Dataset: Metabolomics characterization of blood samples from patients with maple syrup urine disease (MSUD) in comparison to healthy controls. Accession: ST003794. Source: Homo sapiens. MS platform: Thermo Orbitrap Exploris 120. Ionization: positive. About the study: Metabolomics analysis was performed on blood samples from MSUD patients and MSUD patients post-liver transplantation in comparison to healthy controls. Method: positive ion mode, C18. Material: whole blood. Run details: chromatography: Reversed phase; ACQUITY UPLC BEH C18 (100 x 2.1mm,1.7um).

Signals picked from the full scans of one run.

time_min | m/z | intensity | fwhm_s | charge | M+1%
7.64 | 102.128 | 1.0e8 | 5 | - | -
7.64 | 82.014 | 9.0e7 | 4 | - | -
7.64 | 211.092 | 8.3e7 | 11 | 1 | 12
7.64 | 125.038 | 5.7e7 | 8 | 1 | 5
7.64 | 74.531 | 4.5e7 | 6 | - | -
7.64 | 152.039 | 4.1e7 | 8 | - | -
7.64 | 144.069 | 3.7e7 | 7 | - | -
7.64 | 160.082 | 2.9e7 | 9 | 1 | 18
7.64 | 159.086 | 2.7e7 | 7 | - | -
7.64 | 104.560 | 2.6e7 | 9 | - | -
7.64 | 141.051 | 2.2e7 | 9 | - | -
7.64 | 309.974 | 1.9e7 | 3 | 1 | 35
7.64 | 104.061 | 1.7e7 | 4 | - | -
7.65 | 94.045 | 1.2e9 | 2 | 1 | 0
7.65 | 95.044 | 1.9e8 | 10 | - | -
7.65 | 103.051 | 3.0e7 | 8 | - | -
7.65 | 191.094 | 1.7e7 | 8 | - | -
7.65 | 84.012 | 1.6e7 | 6 | - | -
7.65 | 168.050 | 1.5e7 | 9 | - | -
7.66 | 104.061 | 1.9e7 | 3 | - | -
7.67 | 124.041 | 3.7e7 | 6 | - | -
7.68 | 111.020 | 1.9e7 | 4 | - | -
7.68 | 167.013 | 1.6e7 | 10 | - | -
7.72 | 151.035 | 4.4e8 | 8 | - | -
7.73 | 138.027 | 2.0e7 | 7 | - | -
7.75 | 84.081 | 2.8e8 | 3 | - | -
7.77 | 94.547 | 2.5e7 | 7 | - | -
7.82 | 84.081 | 2.6e8 | 4 | 1 | 7
7.82 | 82.538 | 2.1e8 | 7 | - | -
7.82 | 100.025 | 2.3e7 | 8 | - | -
7.82 | 82.066 | 1.6e7 | 12 | - | -
7.83 | 94.045 | 3.3e8 | 6 | - | -
7.88 | 84.081 | 2.4e8 | 2 | - | -
7.88 | 73.532 | 5.0e7 | 6 | - | -
7.89 | 84.081 | 2.6e8 | 5 | - | -
7.92 | 94.045 | 1.7e8 | 3 | - | -
7.92 | 121.122 | 2.1e7 | 2 | - | -
7.93 | 84.081 | 2.4e8 | 6 | - | -
7.93 | 82.066 | 1.7e7 | 4 | - | -
7.94 | 121.122 | 2.2e7 | 2 | - | -
7.96 | 82.066 | 1.8e7 | 3 | - | -
7.96 | 85.085 | 1.4e7 | 2 | - | -
